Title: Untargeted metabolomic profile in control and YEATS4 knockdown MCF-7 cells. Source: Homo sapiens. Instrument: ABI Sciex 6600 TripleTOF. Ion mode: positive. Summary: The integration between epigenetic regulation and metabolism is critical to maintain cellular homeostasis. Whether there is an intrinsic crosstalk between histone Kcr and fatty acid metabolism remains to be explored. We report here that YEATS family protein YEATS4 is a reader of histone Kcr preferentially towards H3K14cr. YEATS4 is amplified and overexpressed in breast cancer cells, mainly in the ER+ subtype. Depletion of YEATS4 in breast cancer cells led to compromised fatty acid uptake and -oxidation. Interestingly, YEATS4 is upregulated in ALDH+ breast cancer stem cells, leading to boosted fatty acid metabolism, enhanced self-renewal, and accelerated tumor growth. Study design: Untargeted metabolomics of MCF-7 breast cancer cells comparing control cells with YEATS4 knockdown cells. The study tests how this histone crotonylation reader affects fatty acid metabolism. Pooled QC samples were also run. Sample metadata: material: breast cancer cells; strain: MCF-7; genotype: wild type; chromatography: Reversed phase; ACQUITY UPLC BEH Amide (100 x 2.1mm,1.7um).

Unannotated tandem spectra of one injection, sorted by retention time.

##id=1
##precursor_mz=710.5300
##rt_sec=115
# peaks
51.999:5
140.938:5
141.833:5
146.950:5
155.028:5
162.966:5
164.014:21
184.079:27
185.078:11
186.075:16
187.091:5
188.086:11
212.751:5
212.888:5
268.291:5
285.256:11
308.930:5
316.705:5
361.223:5
387.450:5
388.832:5
438.673:5
439.494:5
450.320:16
476.321:5
488.168:5
500.882:5
515.413:11
523.340:5
530.939:5
547.484:11
569.486:100
596.412:11
639.417:21
667.469:21
698.510:21

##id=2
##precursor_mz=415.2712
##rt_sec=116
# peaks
60.034:20
65.063:20
67.962:20
70.070:40
86.099:40
93.900:20
114.959:20
118.155:20
134.084:40
141.108:80
149.149:20
157.824:20
169.105:100
178.980:20
186.029:20
200.978:20
221.747:20
229.174:20
247.164:20
255.054:20
258.314:20
273.993:20
282.193:40
294.943:20
296.838:20
300.696:20
317.330:20
325.998:20
326.973:20
336.333:20
339.208:20
342.115:20
364.165:20
368.067:20
396.910:20
402.090:20

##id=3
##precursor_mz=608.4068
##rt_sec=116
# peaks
89.065:100
133.092:82
163.837:16
165.097:33
165.826:16
169.103:16
177.116:49
184.081:33
190.870:16
195.922:16
197.998:16
219.126:16
238.288:16
242.157:16
256.914:16
265.174:16
301.261:16
312.686:16
329.290:16
353.218:16
354.791:16
365.193:16
368.741:16
371.255:16
385.354:16
387.279:16
390.155:16
397.263:16
418.227:16
418.704:16
426.162:16
431.371:16
440.093:16
444.117:33
447.265:16
591.398:82

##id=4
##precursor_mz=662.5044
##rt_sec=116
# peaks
45.035:3
184.079:15
237.222:3
280.275:3
521.480:100

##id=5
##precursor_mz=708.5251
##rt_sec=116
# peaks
184.079:100
185.082:31
186.081:15
521.467:5

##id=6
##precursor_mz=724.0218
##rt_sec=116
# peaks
86.101:4
184.077:39
185.083:11
186.085:9
187.087:2
202.153:2
235.757:2
248.773:2
255.852:2
290.715:2
290.861:2
307.839:2
349.193:2
364.286:2
379.221:2
394.955:2
396.737:2
426.452:2
433.850:2
444.274:2
446.131:2
447.890:2
448.279:2
450.314:4
451.308:2
470.331:2
476.330:4
484.295:4
521.451:2
522.479:2
529.040:2
541.447:7
550.398:2
556.959:2
665.452:7
708.574:100

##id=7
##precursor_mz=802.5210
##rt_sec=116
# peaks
57.025:10
184.077:72
185.085:10
247.268:10
254.287:10
288.949:10
362.764:10
418.917:10
423.370:10
447.928:10
448.265:10
450.311:19
451.317:10
454.502:10
477.309:10
506.268:10
521.464:10
523.157:10
533.990:19
541.430:10
567.104:10
583.499:10
609.897:10
612.228:10
619.486:10
628.018:10
637.045:10
661.517:10
665.448:19
669.817:10
704.577:19
724.048:19
724.521:38
743.505:19
754.559:19
784.609:100

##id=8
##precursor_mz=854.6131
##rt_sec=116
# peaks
86.097:17
140.863:17
169.061:17
169.934:8
180.971:8
184.083:100
185.083:8
263.905:8
264.774:8
273.072:8
281.240:8
293.145:8
302.108:8
304.252:8
316.142:8
320.166:8
337.656:8
475.732:8
492.441:8
506.736:8
507.062:8
544.377:17
688.532:8
690.743:8
691.685:8
699.803:8
704.353:8
708.694:8
709.136:8
711.960:8
713.574:8
784.644:17
802.650:33
836.558:17
840.827:17
841.594:17

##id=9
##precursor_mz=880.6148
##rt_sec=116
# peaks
184.079:100
297.740:17
416.238:17
425.124:17
427.361:17
430.082:17
430.219:17
440.072:17
450.171:17
450.272:17
454.415:17
455.932:17
456.247:17
460.885:17
462.476:17
462.803:17
465.928:17
467.410:17
471.176:17
473.763:17
479.956:17
485.653:17
486.292:17
494.270:17
496.015:17
497.368:34
501.105:17
511.016:17
513.125:17
515.716:17
517.077:17
706.907:34
713.788:34
843.058:34
854.617:50
862.663:34

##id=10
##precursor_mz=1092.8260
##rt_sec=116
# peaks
264.888:33
273.781:33
280.147:33
290.265:33
290.996:33
292.799:33
306.930:33
316.275:67
449.009:67
478.332:33
484.836:67
485.282:33
488.541:33
502.796:33
506.974:67
682.112:33
718.229:33
722.019:33
724.419:33
726.554:100
727.539:67
728.533:67
730.541:33
733.118:33
738.035:33
745.871:33
753.564:67
754.563:100
755.556:67
780.591:67
880.646:100
901.580:33
904.578:33
905.754:33
911.311:33
1039.399:67

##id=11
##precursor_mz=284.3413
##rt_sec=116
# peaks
57.073:6
60.083:12
71.090:3
72.908:3
75.923:3
85.104:6
95.071:3
98.987:3
120.975:6
124.848:3
136.056:3
148.118:3
175.867:3
181.812:3
182.014:2
183.061:2
184.812:2
185.074:2
186.154:2
187.782:2
188.221:2
190.889:6
194.792:3
198.001:2
207.886:2
209.102:2
210.949:3
213.882:3
217.786:3
226.155:3
227.789:3
236.943:3
259.278:3
267.151:3
268.254:3
284.343:100

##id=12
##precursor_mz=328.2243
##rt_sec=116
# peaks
57.070:35
88.044:35
98.986:53
114.059:35
117.112:18
121.129:18
121.955:18
123.030:18
131.100:18
133.850:18
134.945:18
138.060:53
142.059:18
149.060:18
149.907:18
152.062:18
153.060:18
163.043:35
167.040:18
180.069:53
182.141:18
184.135:18
192.013:18
195.034:18
196.117:18
198.084:18
199.838:18
201.056:18
208.146:35
236.135:35
254.142:53
269.100:35
282.217:35
284.343:100
299.904:35
307.186:35

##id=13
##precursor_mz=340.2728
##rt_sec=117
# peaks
55.978:10
57.967:9
62.009:10
67.055:10
69.073:10
70.940:10
96.081:30
111.029:10
113.105:20
114.095:30
116.876:10
136.067:30
150.022:10
177.077:10
205.945:10
208.192:10
209.175:95
213.761:10
215.249:10
226.199:10
227.177:30
229.907:10
234.148:10
262.239:9
262.945:9
263.146:9
264.104:9
265.227:9
266.138:9
278.876:10
282.907:10
287.709:10
315.323:10
322.267:100
323.747:10
340.272:69

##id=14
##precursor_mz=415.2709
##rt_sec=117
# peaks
67.061:7
70.065:27
86.099:21
113.963:7
132.121:7
134.083:34
141.108:27
149.050:7
149.166:7
155.120:7
157.136:14
160.197:7
169.103:100
177.090:14
189.985:7
204.012:7
212.931:7
221.092:7
224.246:7
226.161:7
229.162:14
247.182:14
248.835:7
250.069:7
254.095:7
258.807:7
263.985:7
269.143:7
282.188:14
289.995:7
290.212:7
293.189:7
294.121:7
296.863:7
298.337:7
300.199:14

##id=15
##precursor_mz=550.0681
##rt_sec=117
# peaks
76.002:33
78.884:33
89.898:33
110.103:33
127.929:33
139.029:33
140.070:33
141.076:33
147.047:33
169.110:100
175.143:33
198.969:33
200.821:33
221.084:67
223.790:33
242.273:33
251.104:33
272.873:33
286.133:33
299.973:33
305.302:33
326.971:33
345.741:33
352.927:33
363.179:33
366.653:33
369.135:33
404.130:33
408.470:33
418.219:33
419.119:33
429.733:33
437.441:33
480.887:33
484.218:33
508.706:33

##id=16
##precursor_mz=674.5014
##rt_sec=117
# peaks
86.096:3
144.186:3
184.081:100
186.081:3
216.256:3
233.971:3
310.778:3
521.471:3
523.501:3
533.461:7
552.900:3
608.413:3
664.514:16
674.510:24

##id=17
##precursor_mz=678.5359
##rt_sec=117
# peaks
184.079:100
678.535:38

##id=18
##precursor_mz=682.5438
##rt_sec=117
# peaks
184.079:85
678.535:100

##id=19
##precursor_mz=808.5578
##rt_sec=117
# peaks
184.079:100
185.084:6
667.560:3
749.538:3
776.619:9

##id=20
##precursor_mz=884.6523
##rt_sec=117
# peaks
184.075:23
667.557:6
726.524:3
808.610:100
884.650:35

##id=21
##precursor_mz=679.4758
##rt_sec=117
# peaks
184.081:100
185.084:12

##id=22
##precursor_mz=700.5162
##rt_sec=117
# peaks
86.099:6
146.986:5
184.081:68
185.082:15
495.455:3
517.438:7
641.441:18
679.542:100
700.517:75

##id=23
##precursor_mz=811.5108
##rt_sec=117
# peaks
86.098:6
146.982:6
153.922:3
184.077:74
185.091:6
186.093:3
211.940:3
233.948:3
262.057:11
262.303:3
263.839:3
264.191:3
281.867:3
285.974:3
293.165:3
303.713:3
357.228:3
360.271:3
363.656:3
379.054:3
445.357:3
495.455:8
517.432:11
524.086:3
525.812:3
538.309:3
544.873:3
547.944:3
585.912:3
588.797:3
641.441:47
651.051:3
652.562:6
670.592:6
700.525:100
726.543:29

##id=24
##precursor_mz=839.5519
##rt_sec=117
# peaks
125.102:16
184.081:79
185.082:16
195.153:8
202.797:8
217.871:8
218.787:8
232.293:8
235.054:8
258.873:16
263.066:8
265.289:8
270.157:8
277.697:8
291.807:8
299.724:8
310.058:8
331.940:8
336.222:8
340.296:8
372.366:8
387.301:8
393.814:8
412.225:8
420.809:8
428.984:8
429.104:8
429.488:8
643.094:16
700.517:16
715.539:16
726.535:24
754.579:32
803.563:16
811.634:100
815.615:16

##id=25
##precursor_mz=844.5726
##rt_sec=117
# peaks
184.075:100
282.229:50
289.079:50
310.065:25
316.125:25
318.980:25
319.884:25
327.314:25
332.242:25
333.948:25
337.267:25
353.413:25
358.683:25
359.434:25
361.993:25
365.690:25
367.339:25
373.297:25
374.781:25
472.290:50
532.679:50
627.765:50
649.822:50
658.903:25
660.390:25
660.643:25
661.181:50
667.437:25
701.515:50
703.560:100
726.524:50
743.498:50
746.494:50
754.567:50
785.499:50
839.654:75

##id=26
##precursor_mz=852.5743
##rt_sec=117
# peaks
73.988:21
184.081:100
246.169:21
247.985:21
325.793:11
328.386:11
331.671:11
332.365:11
332.960:11
341.656:11
344.916:11
346.177:11
351.092:11
353.023:11
359.889:11
383.755:11
384.127:11
384.419:11
386.182:11
386.679:11
390.258:11
391.036:21
391.444:11
437.855:21
452.207:21
521.853:21
528.345:11
537.530:21
577.516:21
668.730:21
728.563:21
754.587:21
825.587:21
834.641:58
835.486:21
844.642:21

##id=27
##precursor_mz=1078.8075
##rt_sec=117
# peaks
279.967:20
280.183:40
280.811:20
285.093:20
292.102:20
295.298:20
299.751:20
300.737:40
301.733:20
302.810:20
304.946:20
318.937:20
319.681:20
321.780:20
322.279:20
325.352:20
329.367:20
455.956:40
507.040:20
529.373:20
601.248:40
633.008:40
700.506:40
704.544:40
709.009:20
711.526:20
713.878:20
722.050:20
726.539:100
727.540:20
728.533:60
752.542:40
754.560:40
820.809:40
852.630:60
1072.696:40

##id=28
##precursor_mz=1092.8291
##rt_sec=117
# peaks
79.873:25
279.917:25
360.975:25
371.737:13
375.276:13
375.982:13
376.290:13
376.958:13
378.367:13
380.662:13
382.828:25
387.050:13
388.109:13
390.466:13
391.013:13
392.212:13
402.231:25
418.032:13
487.892:25
664.572:25
678.538:38
721.880:25
726.528:100
728.556:38
754.583:25
760.482:25
761.652:25
781.601:25
816.816:25
822.021:13
841.280:13
865.564:25
928.096:25
952.070:25
976.689:25
1038.661:25

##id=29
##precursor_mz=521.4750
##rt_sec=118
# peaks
47.002:100
57.069:50
57.912:50
67.886:50
69.073:50
81.073:100
95.089:50
101.911:50
104.058:50
109.099:50
123.120:50
133.085:50
147.066:50
153.045:50
185.826:50
192.233:50
206.884:50
225.872:50
229.847:100
247.173:50
250.890:50
262.035:50
274.743:50
287.185:50
293.321:50
297.786:50
302.246:50
303.846:50
367.286:50
378.327:50
388.137:50
408.848:50
425.293:50
436.765:50
436.974:50
439.878:50

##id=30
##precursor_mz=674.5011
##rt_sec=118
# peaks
89.061:4
184.077:100
315.072:4
533.481:11
618.976:4
674.510:36
